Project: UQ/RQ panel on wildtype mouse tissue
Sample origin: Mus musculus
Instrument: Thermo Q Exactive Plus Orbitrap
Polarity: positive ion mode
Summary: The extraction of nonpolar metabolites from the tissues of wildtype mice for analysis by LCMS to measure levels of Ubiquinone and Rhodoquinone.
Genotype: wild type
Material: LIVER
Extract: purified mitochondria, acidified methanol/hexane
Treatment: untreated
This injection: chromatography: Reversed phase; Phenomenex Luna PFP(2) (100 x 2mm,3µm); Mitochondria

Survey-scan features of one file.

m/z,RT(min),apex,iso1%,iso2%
627.535,0.47,1.3e5,-,-
768.553,0.48,2.7e5,44,12
928.772,0.48,7.4e4,57,24
904.591,0.48,6.4e4,-,-
792.554,0.48,1.0e6,53,15
720.296,0.51,1.7e5,30,18
737.786,0.51,1.0e5,34,10
636.330,0.51,6.9e4,50,20
623.214,0.51,6.6e4,52,-
769.531,0.51,5.9e4,-,-
740.519,0.51,5.8e4,-,-
737.286,0.52,4.5e6,32,21
715.304,0.52,2.7e6,32,20
975.384,0.52,1.7e6,42,30
769.223,0.52,1.3e6,35,42
753.251,0.52,6.9e5,32,21
953.403,0.52,5.2e5,45,29
773.220,0.52,2.0e5,35,-
615.228,0.52,1.5e5,57,-
734.276,0.52,1.4e5,67,-
991.352,0.52,1.0e5,44,-
767.229,0.52,8.4e4,64,-
845.344,0.52,5.9e4,75,-
997.365,0.52,1.3e5,38,22
823.142,0.52,1.4e5,35,38
759.267,0.52,3.4e5,33,27
791.205,0.52,3.3e5,30,39
827.173,0.52,5.9e4,-,-
775.232,0.53,2.0e5,31,22
781.250,0.53,1.0e5,32,24
813.189,0.53,6.7e4,35,42
797.215,0.53,9.2e4,34,27
742.539,0.64,1.9e5,-,-
767.542,0.64,9.0e4,-,-
766.539,0.65,1.8e5,-,-
716.525,0.65,7.9e4,48,-
743.542,0.65,9.3e4,-,-
740.524,0.65,6.1e4,-,-
764.523,0.65,7.3e4,-,-
621.304,0.66,1.1e5,29,-
904.591,0.73,7.7e4,-,-
751.513,0.89,1.4e5,74,27
773.495,0.89,1.2e5,48,-
708.497,0.91,8.3e4,40,11
620.438,0.97,1.1e5,34,9
644.496,1.06,6.6e4,36,10
793.557,1.13,4.6e5,-,-
792.554,1.14,9.0e5,-,-
814.534,1.19,5.8e4,-,-
614.485,1.21,7.1e4,41,15
719.542,1.44,1.2e5,-,-
718.539,1.49,2.7e5,-,-
790.536,1.65,2.3e5,-,-
791.540,1.65,1.1e5,-,-
768.555,1.67,3.5e6,48,13
627.535,1.67,2.5e5,-,-
628.540,1.69,1.1e5,-,-
619.501,2.62,8.8e4,-,-
736.490,3.48,9.3e4,-,-
780.555,3.91,2.7e5,50,-
810.605,3.91,2.0e5,52,-
806.577,3.91,1.8e5,-,-
756.555,3.91,1.3e5,39,-
786.617,3.91,9.9e4,50,-
788.631,3.91,7.1e4,-,-
760.593,3.92,1.0e5,41,-
836.519,3.99,1.0e5,50,29
762.507,4.00,3.2e6,50,14
744.555,4.00,6.0e5,44,15
770.567,4.00,5.3e5,-,-
794.571,4.00,1.7e5,46,-
784.469,4.00,1.4e5,55,-
621.493,4.00,1.2e5,48,27
807.581,4.00,9.1e4,-,-
954.791,4.00,5.9e4,-,-
782.571,4.01,3.3e5,48,-
752.559,4.01,1.0e5,45,-
792.554,4.02,1.8e5,55,-
928.774,4.02,1.4e5,59,21
902.758,4.02,5.8e4,54,-
812.510,4.04,5.5e5,52,19
771.573,4.04,2.1e5,32,9
766.533,4.04,1.2e5,-,-
840.538,4.04,1.2e5,59,-
688.499,4.04,1.1e5,47,-
872.720,4.04,6.0e4,-,-
738.508,4.05,1.9e6,47,13
714.508,4.07,1.7e5,48,-
790.533,4.07,1.4e5,-,-
760.465,4.07,9.1e4,44,-
634.453,4.08,1.1e5,-,-
678.481,4.08,1.1e5,-,-
817.458,4.08,8.5e4,-,-
750.506,4.08,6.8e4,-,-
628.196,4.09,8.6e5,56,43
788.516,4.09,4.7e5,49,-
600.472,4.09,6.5e4,-,-
722.509,4.11,9.8e4,-,-
644.502,4.11,8.0e4,-,-
648.389,4.12,1.6e5,-,-
716.546,4.12,8.9e4,-,-
676.413,4.12,7.3e4,-,-
658.511,4.12,6.9e4,37,-
672.524,4.15,1.2e5,45,-
780.575,4.15,7.3e4,-,-
628.500,4.16,1.3e5,-,-
601.465,4.17,1.7e5,44,-
623.443,4.17,9.6e4,-,-
642.515,4.17,9.4e4,-,-
627.468,4.17,7.4e4,-,-
751.568,4.17,6.1e4,-,-
694.029,4.17,5.8e4,-,-
664.457,4.20,2.0e5,-,-
700.551,4.20,7.1e4,-,-
641.367,4.21,1.8e5,35,8
685.387,4.21,1.3e5,-,-
620.437,4.21,1.2e5,-,-
729.418,4.21,1.0e5,-,-
701.409,4.21,8.5e4,-,-
619.458,4.21,7.9e4,65,-
612.504,4.21,6.9e4,-,-
680.477,4.22,1.4e5,47,-
856.522,4.22,1.2e5,54,-
706.521,4.22,1.1e5,68,-
632.396,4.23,7.4e5,46,-
615.370,4.23,5.7e5,41,9
660.421,4.23,3.1e5,-,-
834.570,4.23,1.6e5,60,-
934.569,4.23,1.3e5,58,-
677.504,4.23,1.2e5,63,-
648.482,4.23,1.0e5,65,-
764.558,4.23,9.5e4,72,-
780.596,4.23,6.8e4,-,-
709.505,4.23,6.3e4,-,-
693.544,4.23,5.9e4,-,-
702.215,4.24,1.0e6,68,52
607.391,4.24,2.4e5,38,-
632.987,4.24,1.7e5,17,-
603.452,4.24,1.6e5,35,-
691.029,4.25,2.1e5,-,-
603.966,4.25,1.1e5,21,-
735.549,4.25,1.0e5,77,-
822.606,4.25,6.3e4,76,-
793.582,4.26,8.4e4,82,-
688.526,4.28,6.0e4,-,-
661.509,4.29,2.6e5,75,-
962.632,4.29,1.9e5,70,25
656.510,4.29,1.1e5,65,-
690.527,4.30,2.8e5,43,-
638.467,4.30,6.1e4,66,-
893.709,4.30,6.0e4,73,-
632.485,4.31,2.1e5,41,-
710.488,4.31,1.7e5,-,-
719.548,4.32,2.9e5,80,-
702.529,4.32,8.9e4,-,-
638.564,4.32,5.8e4,-,-
621.439,4.32,5.8e4,-,-
695.444,4.34,5.6e5,-,-
712.468,4.34,4.1e5,-,-
740.498,4.34,3.2e5,-,-
748.568,4.34,2.8e5,79,-
720.549,4.34,1.3e5,44,-
629.499,4.34,1.0e5,54,-
651.470,4.34,7.7e4,-,-
722.496,4.34,6.6e4,41,-
679.450,4.36,2.8e6,-,-
696.474,4.36,1.2e6,-,-
724.506,4.36,9.4e5,48,13
776.234,4.36,7.8e5,77,63
777.590,4.36,2.4e5,89,-
766.528,4.36,9.7e4,-,-
806.609,4.37,1.9e5,85,-
788.601,4.37,8.4e4,55,-
634.446,4.37,6.6e4,-,-
638.496,4.39,5.1e5,-,-
835.632,4.39,1.2e5,103,-
640.496,4.39,6.6e4,-,-
864.651,4.40,9.5e4,86,-
643.448,4.41,1.4e5,-,-
893.694,4.41,1.0e5,67,-
656.523,4.41,5.9e4,-,-
726.478,4.43,1.5e5,-,-
647.423,4.44,1.8e6,46,-
703.411,4.44,2.3e5,-,-
727.485,4.44,2.2e5,-,-
622.466,4.44,2.1e5,-,-
623.386,4.44,1.4e5,41,-
710.457,4.44,1.3e5,-,-
685.400,4.44,1.1e5,-,-
627.420,4.44,1.1e5,-,-
623.477,4.44,8.0e4,-,-
711.450,4.44,7.3e4,-,-
754.505,4.44,7.2e4,-,-
649.404,4.45,9.5e5,43,10
694.461,4.45,3.1e5,47,-
671.381,4.45,1.3e5,-,-
722.497,4.45,1.3e5,49,-
668.516,4.46,1.1e5,55,-
666.427,4.47,1.1e5,38,-
636.579,4.48,8.2e4,-,-
